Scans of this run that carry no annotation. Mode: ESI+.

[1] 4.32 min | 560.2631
<masses>86.106 120.087 126.027 129.107 130.068 181.077 181.985 199.153 206.093 218.097 225.092 258.194 269.188 274.106 276.080 286.159 337.255 357.254 384.728 480.289 481.261 485.243 486.246 516.194 527.208 540.237 543.249 560.261</masses>
<heights>156 129 131 113 121 127 123 111 119 129 113 129 121 136 134 163 121 111 142 134 127 125 136 152 115 113 113 999</heights>

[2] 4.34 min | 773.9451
<masses>88.046 126.030 132.107 176.041 213.121 231.093 247.105 255.121 356.300 380.180 410.095 462.265 463.266 463.313 480.278 481.281 482.289 483.283 498.294 499.289 500.309 513.915 516.300 517.319 538.270 557.763 693.788 718.344</masses>
<heights>98 219 74 101 108 75 97 121 77 81 78 221 140 83 999 253 161 84 206 155 100 75 81 84 75 92 74 77</heights>

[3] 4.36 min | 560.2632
<masses>102.061 125.104 126.033 129.072 129.113 140.074 141.066 164.118 177.130 189.102 199.186 223.104 242.177 243.152 246.130 246.174 312.165 337.260 338.279 341.140 371.237 384.264 386.254 462.271 480.986 482.347 524.232 560.262</masses>
<heights>103 115 138 129 134 113 129 103 115 101 103 111 145 117 134 104 117 104 118 113 127 118 104 108 111 110 131 999</heights>

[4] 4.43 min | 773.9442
<masses>126.028 337.252 462.266 463.267 480.277 481.280 482.278 483.277 498.287 499.290 516.298</masses>
<heights>49 36 197 86 999 228 94 33 186 79 80</heights>

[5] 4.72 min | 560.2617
<masses>84.093 110.082 148.008 156.035 211.158 227.145 233.164 256.221 259.089 298.152 305.334 314.188 337.254 338.257 354.288 369.271 380.213 394.107 444.103 453.232 462.258 463.265 492.270 540.276 554.243 555.237 558.233 560.261</masses>
<heights>106 144 121 180 106 171 105 103 106 117 106 112 321 114 108 105 114 105 106 117 177 157 220 157 148 124 130 999</heights>

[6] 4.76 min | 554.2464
<masses>114.116 148.011 149.010 205.138 227.178 239.198 262.801 337.251 338.246 345.989 395.255 413.264 462.269 484.251 484.446 485.247 499.516 500.214 502.258 503.259 506.238 518.230 520.267 536.232 537.229 538.239 545.479 554.244</masses>
<heights>23 46 25 30 24 23 24 32 23 23 41 76 41 46 26 43 24 46 65 31 27 32 28 70 45 26 23 999</heights>

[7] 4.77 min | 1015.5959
<masses>245.127 319.275 337.266 339.263 354.164 355.265 382.215 462.266 463.268 463.319 480.277 481.278 482.271 482.312 482.771 498.286 499.293 500.288 501.287 516.294 517.303 518.200 612.285 712.319 731.160 731.230 875.244 1013.585</masses>
<heights>94 116 116 97 109 131 105 999 266 139 703 296 172 150 105 482 249 347 116 221 225 97 103 99 97 111 105 99</heights>

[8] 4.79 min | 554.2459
<masses>148.007 185.073 324.257 335.059 337.254 379.235 395.255 439.174 484.247 485.246 492.212 500.227 501.200 502.228 502.261 517.201 518.232 519.227 519.826 520.265 521.273 536.235 536.330 537.231 538.241 538.289 546.901 554.245</masses>
<heights>54 21 22 19 36 22 32 21 34 30 20 31 20 27 51 22 57 28 27 46 25 151 24 52 46 46 21 999</heights>

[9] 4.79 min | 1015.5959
<masses>183.153 295.050 337.256 338.256 360.979 402.143 416.204 440.103 441.147 461.317 461.381 462.266 462.325 463.275 464.273 480.100 480.274 481.280 482.281 498.287 499.288 500.283 505.331 516.300 516.387 517.305 518.299 519.304</masses>
<heights>48 44 52 84 48 45 45 51 43 51 57 999 67 274 89 44 809 193 78 700 259 73 44 472 49 206 58 60</heights>

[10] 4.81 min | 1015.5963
<masses>169.137 288.122 334.833 345.169 351.201 362.942 420.212 430.874 462.214 462.265 463.273 463.347 464.263 465.280 480.155 480.278 481.283 482.285 482.353 483.292 498.286 499.291 499.378 500.288 516.295 517.298 522.291 1001.610</masses>
<heights>71 91 80 69 84 70 67 78 88 999 287 86 100 92 70 895 285 94 72 99 830 502 83 107 182 150 72 70</heights>

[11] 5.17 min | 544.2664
<masses>84.091 108.056 122.077 123.052 151.151 170.151 172.984 227.178 237.035 250.956 253.197 265.165 276.126 289.088 311.190 315.338 345.003 346.185 361.183 375.304 381.281 452.275 470.192 483.308 502.211 502.273 506.282 544.262</masses>
<heights>98 142 128 105 98 149 130 126 126 135 112 114 149 107 126 121 128 135 114 105 107 105 144 107 114 114 102 999</heights>

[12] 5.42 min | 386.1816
<masses>98.069 122.077 145.079 191.037 195.192 199.153 201.129 202.112 204.154 208.994 212.952 216.170 217.159 217.197 218.896 219.037 221.054 227.793 233.191 234.189 235.120 235.886 254.084 257.160 278.994 288.977 341.196 348.286</masses>
<heights>63 93 75 52 73 53 55 67 99 53 53 59 200 66 80 49 59 49 999 186 68 55 43 63 41 72 113 79</heights>

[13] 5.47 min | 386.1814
<masses>95.032 116.882 130.077 157.157 157.848 161.100 200.105 211.096 214.207 217.160 218.158 219.170 224.097 233.192 234.194 234.222 243.205 282.241</masses>
<heights>35 40 30 33 32 82 36 34 38 232 33 69 33 999 169 44 34 38</heights>

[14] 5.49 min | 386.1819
<masses>105.085 109.071 115.902 117.074 133.075 133.097 135.117 144.087 149.025 153.999 172.956 176.125 203.023 210.107 217.160 218.163 225.122 228.862 232.812 233.191 234.195 235.204 246.187 285.129 292.937 329.154 362.117</masses>
<heights>60 33 35 43 35 47 33 43 34 44 35 33 32 31 235 59 46 35 33 999 268 39 35 56 37 34 33</heights>

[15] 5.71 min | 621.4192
<masses>129.109 169.121 181.104 185.014 185.128 228.983 263.973 269.159 273.024 294.999 331.955 343.105 347.222 383.167 387.204 389.214 405.179 413.269 467.292 470.814 488.001 523.964 540.020 556.717 558.017 568.357 589.000 621.418</masses>
<heights>63 76 74 76 82 77 103 76 98 67 79 77 73 77 95 67 76 67 88 70 73 63 79 89 101 103 77 999</heights>

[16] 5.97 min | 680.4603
<masses>84.086 131.008 164.923 183.120 212.952 232.973 259.092 323.162 327.076 333.209 346.977 348.156 377.019 388.174 393.160 396.193 463.907 479.087 485.115 489.930 496.968 544.305 563.745 609.180 656.203 667.146 678.339 680.458</masses>
<heights>256 427 294 337 278 272 235 299 256 246 294 337 235 256 267 299 235 230 240 278 256 288 235 235 256 320 240 999</heights>

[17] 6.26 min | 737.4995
<masses>94.902 104.121 113.107 118.097 132.114 202.122 228.925 240.151 271.138 275.057 323.061 352.680 360.257 423.195 437.191 437.221 437.333 438.201 482.753 507.239 515.722 525.282 542.914 564.309 574.023 589.028 735.217 737.501</masses>
<heights>112 142 117 142 108 136 119 110 102 151 123 110 151 112 290 206 121 144 131 140 117 140 117 108 117 115 108 999</heights>

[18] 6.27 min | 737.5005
<masses>87.088 131.115 148.068 164.929 174.097 175.150 184.077 210.946 251.145 260.855 274.174 298.872 311.042 343.126 358.667 361.050 401.222 411.258 412.109 437.184 437.212 461.901 535.220 557.133 646.174 684.342 728.705 737.498</masses>
<heights>110 135 117 110 128 141 115 115 108 123 110 117 115 115 146 137 115 135 141 236 141 132 112 121 135 112 123 999</heights>

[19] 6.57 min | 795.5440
<masses>184.070 197.135 262.093 284.121 323.988 324.178 337.270 340.132 361.282 455.278 457.236 500.268 501.280 507.245 520.352 521.178 522.261 523.254 524.264 563.142 566.319 567.315 579.118 602.127 616.183 718.999 793.363 795.542</masses>
<heights>132 136 104 123 100 108 119 102 106 98 102 108 128 96 142 94 128 140 106 94 157 115 100 102 147 100 104 999</heights>

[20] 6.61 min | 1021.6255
<masses>104.114 184.076 250.104 483.252 516.139 520.340 520.463 521.343 522.356 542.320 543.321 544.338 545.337 568.345 590.330</masses>
<heights>40 71 32 59 32 999 31 253 49 192 63 45 77 31 37</heights>

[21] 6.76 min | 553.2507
<masses>98.988 111.123 119.093 140.078 155.019 167.111 197.026 198.975 199.992 204.103 206.090 209.157 219.034 247.060 253.007 337.267 338.270 365.673 366.095 385.272 457.532 461.202 462.209 463.222 464.271 473.196 533.277 553.247</masses>
<heights>130 159 173 142 147 142 140 575 137 142 120 137 132 137 128 221 243 149 183 152 135 999 224 154 137 128 123 395</heights>

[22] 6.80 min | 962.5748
<masses>198.053 259.259 282.276 294.074 313.274 314.278 315.280 393.243 436.281 437.285 453.507 454.292 454.355 455.294 456.308 518.325 803.033</masses>
<heights>50 33 43 32 391 97 57 67 309 46 32 999 35 264 54 50 30</heights>

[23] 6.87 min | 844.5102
<masses>104.114 107.097 131.078 175.137 184.074 201.149 222.113 258.110 266.159 302.180 363.183 449.248 455.298 459.245 462.161 476.228 496.337 497.338 517.208 518.251 518.319 519.321 520.328 534.297 545.360 690.194 728.366 809.483</masses>
<heights>78 97 96 57 63 81 72 67 63 66 72 58 77 125 61 59 59 145 61 64 999 233 74 79 69 66 79 64</heights>

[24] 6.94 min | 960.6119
<masses>155.016 155.034 179.965 198.054 282.107 339.290 340.293 349.369 419.257 459.234 460.104 460.850 462.295 464.309 480.307 481.309 482.316 483.338 502.301 524.275</masses>
<heights>50 51 31 34 30 302 96 31 52 31 37 34 170 40 999 319 30 48 47 52</heights>

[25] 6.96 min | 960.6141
<masses>140.069 318.260 339.287 339.358 340.298 348.048 413.749 437.267 462.295 462.397 463.295 480.308 481.310 482.254 482.317 483.308 487.267 503.294 519.314 522.354 523.356 524.275 524.365 525.256 544.329 720.171 876.932 957.180</masses>
<heights>54 41 394 59 91 54 48 47 104 46 55 999 229 42 154 82 51 61 49 156 80 99 47 46 123 48 44 43</heights>

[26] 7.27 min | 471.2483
<masses>90.984 99.085 102.852 107.097 133.101 134.987 135.124 136.990 166.098 169.030 177.164 189.029 191.010 195.098 252.986 271.175 286.202 311.141 329.046 337.268 338.281 359.254 369.141 371.356 372.163 377.266 402.179 471.244</masses>
<heights>90 100 111 113 113 354 100 109 117 117 92 131 100 157 113 103 96 105 117 221 201 181 103 97 117 195 113 999</heights>

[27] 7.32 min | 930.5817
<masses>109.106 133.107 168.932 187.194 189.852 190.115 216.061 249.256 282.218 306.965 327.173 330.074 339.274 341.305 342.311 342.374 343.316 464.306 482.320 482.396 483.177 483.325 483.358 487.219 505.241 528.290 556.725 641.056</masses>
<heights>85 62 71 55 61 57 124 76 55 78 57 71 55 999 198 88 56 109 471 67 57 167 70 83 78 62 78 79</heights>

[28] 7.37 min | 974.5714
<masses>88.050 106.055 131.092 184.077 242.044 333.685 337.275 341.304 342.308 354.303 357.306 421.270 422.795 438.253 447.343 449.258 500.289 508.300 509.305 524.373 525.367 525.445 526.312 527.313 528.316 548.285 582.245 970.682</masses>
<heights>72 65 69 203 69 63 64 536 215 98 65 305 60 62 62 59 72 375 152 290 173 58 999 153 69 93 58 73</heights>

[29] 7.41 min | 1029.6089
<masses>342.313 430.348 443.247 461.257 482.325 487.297 504.030 504.303 505.304 506.332 508.361 509.296 524.385 526.300 531.286 546.353 546.630 547.357 548.296 548.421 549.297 550.224 550.300 562.329 570.293 678.229 789.133 942.634</masses>
<heights>102 62 67 98 69 63 85 797 352 99 69 71 68 91 80 163 89 168 999 76 261 78 96 62 85 63 63 71</heights>

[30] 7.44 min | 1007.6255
<masses>184.075 216.065 259.895 310.304 341.303 341.356 342.304 351.244 355.695 421.272 446.002 448.309 462.824 464.309 465.318 482.322 483.327 484.326 504.304 504.369 509.395 524.368 524.429 525.370 526.288 527.289 528.288 651.967</masses>
<heights>105 61 43 36 328 40 61 37 39 66 36 38 55 216 70 999 227 59 194 43 38 146 52 124 409 129 38 36</heights>

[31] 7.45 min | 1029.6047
<masses>152.098 184.074 231.183 342.308 355.275 412.432 432.376 437.184 472.133 482.319 487.279 503.762 504.299 505.309 506.298 525.364 526.287 534.277 546.349 547.351 548.296 548.389 549.354 550.289 688.127 901.470 903.525 969.519</masses>
<heights>114 121 108 131 110 121 125 116 110 340 149 105 612 174 103 110 170 125 999 267 400 108 110 136 127 131 138 110</heights>

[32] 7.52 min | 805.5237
<masses>104.114 147.121 167.033 184.072 235.110 262.082 376.447 421.246 437.279 448.301 449.368 487.290 488.289 508.152 518.325 524.365 527.284 543.492 546.349 546.462 547.356 548.378 582.325 587.325 587.966 657.169 802.479 805.528</masses>
<heights>224 108 93 97 85 75 69 115 71 83 75 95 76 90 95 80 107 69 999 78 510 105 108 86 68 75 76 174</heights>

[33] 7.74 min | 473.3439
<masses>82.954 135.126 136.075 147.122 150.983 163.124 164.926 168.107 193.054 198.097 213.019 215.090 253.157 267.124 274.010 283.924 292.142 345.229 361.785 363.193 395.320 397.184 433.233 456.374 470.413 471.034 471.267 473.346</masses>
<heights>80 102 70 84 88 85 99 124 70 67 70 76 67 80 72 80 87 76 69 84 69 70 83 74 67 72 70 999</heights>

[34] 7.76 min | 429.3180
<masses>109.108 117.078 131.011 143.156 154.174 165.093 166.112 183.056 185.014 185.052 201.008 205.118 211.031 281.194 289.004 289.254 305.188 315.151 325.330 325.845 347.318 351.271 366.404 395.257 413.297 415.896 427.258 429.320</masses>
<heights>70 62 63 64 63 138 91 86 82 60 59 60 55 66 77 64 63 69 55 67 103 58 55 64 78 78 57 999</heights>

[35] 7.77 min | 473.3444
<masses>115.078 134.981 139.078 164.923 164.947 176.070 176.175 183.156 203.179 213.080 216.170 233.125 254.084 259.128 266.144 280.231 289.146 307.108 317.162 322.241 355.974 357.228 393.117 429.307 438.212 463.702 471.240 473.345</masses>
<heights>97 146 82 106 126 110 108 82 84 113 93 122 84 106 115 99 146 91 91 126 102 88 97 88 84 88 99 999</heights>

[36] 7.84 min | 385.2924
<masses>95.093 99.089 109.106 134.114 147.124 159.122 164.993 165.169 183.035 191.079 192.954 193.200 197.082 209.120 245.221 248.131 255.092 299.175 305.247 324.327 325.242 325.329 326.063 343.123 344.162 369.126 383.228 385.292</masses>
<heights>50 40 50 79 46 56 61 60 47 44 57 47 47 56 59 44 61 52 44 290 41 85 52 40 39 51 52 999</heights>

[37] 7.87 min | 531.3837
<masses>89.068 105.077 113.099 119.089 164.931 170.990 172.042 173.021 179.846 183.083 200.853 219.058 275.163 289.081 297.229 301.018 315.164 337.194 341.306 343.215 355.190 365.195 413.156 433.022 517.332 529.374 529.429 531.387</masses>
<heights>142 77 79 133 77 99 123 99 108 109 120 87 79 79 85 87 79 79 97 79 82 116 82 106 80 140 89 999</heights>

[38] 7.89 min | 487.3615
<masses>107.973 111.048 119.093 150.916 155.022 162.100 165.110 205.135 211.074 233.025 256.829 262.920 288.861 298.282 301.124 303.225 309.212 313.185 315.175 346.207 350.965 351.241 357.186 362.843 365.822 377.243 484.288 487.359</masses>
<heights>69 84 79 93 76 76 60 70 67 66 89 75 63 63 73 84 87 67 81 69 58 63 63 73 107 61 90 999</heights>

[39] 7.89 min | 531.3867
<masses>105.040 134.019 143.087 146.110 149.035 164.934 185.122 190.126 205.132 207.124 242.276 257.202 265.113 267.156 277.178 315.218 320.196 322.244 331.158 341.298 353.233 385.168 419.287 462.283 492.123 506.224 529.378 531.387</masses>
<heights>121 142 134 142 155 216 169 116 119 137 148 119 137 129 145 137 192 216 140 153 116 124 129 121 153 127 137 999</heights>

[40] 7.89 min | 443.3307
<masses>105.075 111.098 131.045 132.109 138.107 163.103 177.092 178.096 182.127 185.108 189.165 190.066 227.142 269.083 279.160 281.877 295.227 299.209 313.202 314.280 325.184 344.268 366.198 383.220 411.121 441.175 441.345 443.333</masses>
<heights>93 163 129 88 88 186 104 127 116 120 145 136 109 100 131 131 125 134 122 91 106 154 109 86 116 116 152 999</heights>

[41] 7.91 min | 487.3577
<masses>98.990 149.064 173.065 204.922 207.064 209.114 210.055 210.110 220.139 241.024 242.991 250.151 268.894 271.217 291.221 300.280 313.279 329.186 343.203 343.317 357.212 363.283 367.195 411.367 417.218 485.259 485.349 487.357</masses>
<heights>75 85 92 82 106 90 111 82 70 92 104 85 75 96 73 96 87 123 85 109 75 73 193 120 89 73 75 999</heights>

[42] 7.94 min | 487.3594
<masses>82.952 95.059 95.101 99.004 137.058 139.120 143.118 151.080 152.081 163.065 195.064 195.092 228.976 235.169 277.069 284.171 290.201 291.978 295.135 343.697 354.318 367.193 376.248 385.434 417.393 464.276 467.073 487.360</masses>
<heights>101 94 208 109 126 130 90 92 84 103 126 130 117 99 90 99 84 92 86 92 95 250 99 86 86 97 95 999</heights>

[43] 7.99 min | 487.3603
<masses>114.144 124.093 132.107 136.122 161.135 189.122 200.955 201.135 223.110 223.155 225.083 227.053 251.124 264.123 276.236 281.154 283.257 345.195 345.314 360.176 371.188 376.251 415.138 421.326 426.274 427.279 485.357 487.359</masses>
<heights>130 123 135 100 147 121 147 116 100 199 130 135 150 121 109 138 100 107 109 133 116 109 145 102 100 102 140 999</heights>

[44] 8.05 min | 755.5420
<masses>137.100 184.076 199.936 209.127 210.128 223.761 344.206 355.100 361.266 374.254 375.293 376.240 376.314 377.266 377.311 378.264 383.283 386.259 401.265 401.342 402.270 402.336 403.273 425.202 459.235</masses>
<heights>31 35 34 35 58 31 32 32 31 37 30 45 76 194 75 84 31 60 999 32 363 32 145 30 34</heights>

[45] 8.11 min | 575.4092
<masses>87.060 119.054 123.054 140.074 178.127 193.056 195.111 205.089 205.126 213.039 222.878 234.079 250.985 257.137 278.072 283.173 343.181 348.293 357.215 398.273 401.266 459.264 460.292 487.337 509.238 516.317 559.270 575.412</masses>
<heights>133 116 126 151 154 140 151 135 161 154 137 130 105 116 135 128 105 130 140 184 126 121 121 116 107 137 140 999</heights>

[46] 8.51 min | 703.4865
<masses>95.092 147.131 159.968 179.105 184.072 264.282 304.008 312.077 313.272 327.921 362.207 364.299 368.991 371.158 371.241 373.208 373.263 373.745 374.215 375.201 375.283 376.247 376.668 377.269 433.261 442.319 657.104 699.426</masses>
<heights>98 119 89 108 262 86 89 90 105 90 89 87 89 176 111 999 221 99 501 160 98 165 89 89 98 90 93 89</heights>

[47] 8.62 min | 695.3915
<masses>83.070 115.095 140.073 177.169 204.916 223.164 233.231 265.266 279.157 320.008 323.266 335.253 336.257 338.952 339.248 365.225 379.277 414.272 417.157 435.250 455.333 558.401 577.516 623.289 633.369 644.146 644.474 695.389</masses>
<heights>89 72 67 64 65 69 88 69 100 70 75 100 72 70 81 64 81 67 77 69 71 64 64 75 77 72 64 999</heights>

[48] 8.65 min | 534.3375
<masses>127.124 194.124 197.084 207.087 218.252 223.111 245.226 253.118 277.177 279.150 282.280 306.090 307.108 321.117 331.255 363.174 365.177 366.162 381.144 422.211 423.213 425.668 475.291 478.272 497.278 531.304 532.283 534.338</masses>
<heights>78 101 79 73 83 84 69 75 73 75 67 67 136 69 73 176 122 126 88 192 128 70 99 140 104 69 101 999</heights>

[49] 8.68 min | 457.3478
<masses>81.082 87.057 111.049 111.124 121.110 123.122 160.124 165.089 202.165 222.910 251.239 252.132 257.198 280.130 284.187 301.141 306.292 313.272 337.219 373.172 381.074 385.288 388.177 410.045 413.219 414.258 455.213 457.346</masses>
<heights>145 212 145 150 127 129 99 104 90 127 101 163 122 120 152 120 129 166 92 90 92 113 115 150 124 110 90 999</heights>

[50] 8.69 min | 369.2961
<masses>77.060 86.115 111.052 125.037 133.110 135.094 137.137 141.130 148.123 181.010 183.180 216.146 231.038 240.056 254.210 255.858 256.128 260.133 265.097 309.128 318.285 324.323 325.328 327.184 331.086 346.244 354.684 369.295</masses>
<heights>58 83 112 141 60 93 57 99 74 65 89 78 64 77 67 80 93 55 62 100 61 398 74 81 71 62 60 999</heights>

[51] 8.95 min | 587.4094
<masses>104.912 118.093 153.055 154.095 163.080 174.131 175.147 188.145 205.168 214.131 233.118 242.114 243.049 244.136 281.163 306.178 309.127 386.249 416.195 421.251 421.349 422.255 467.304 468.323 495.241 530.349 585.392 587.410</masses>
<heights>183 242 195 171 183 245 177 227 171 209 186 183 177 165 177 215 159 162 177 881 183 221 183 183 162 203 351 999</heights>

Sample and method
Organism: Mus musculus
Mass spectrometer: maXis
Sample: genotype: germ free; sex: female; extract: ethanol-water (9:1); health: healthy; method: extraction ethanol-water (9:1); C18 positive ESI
Title: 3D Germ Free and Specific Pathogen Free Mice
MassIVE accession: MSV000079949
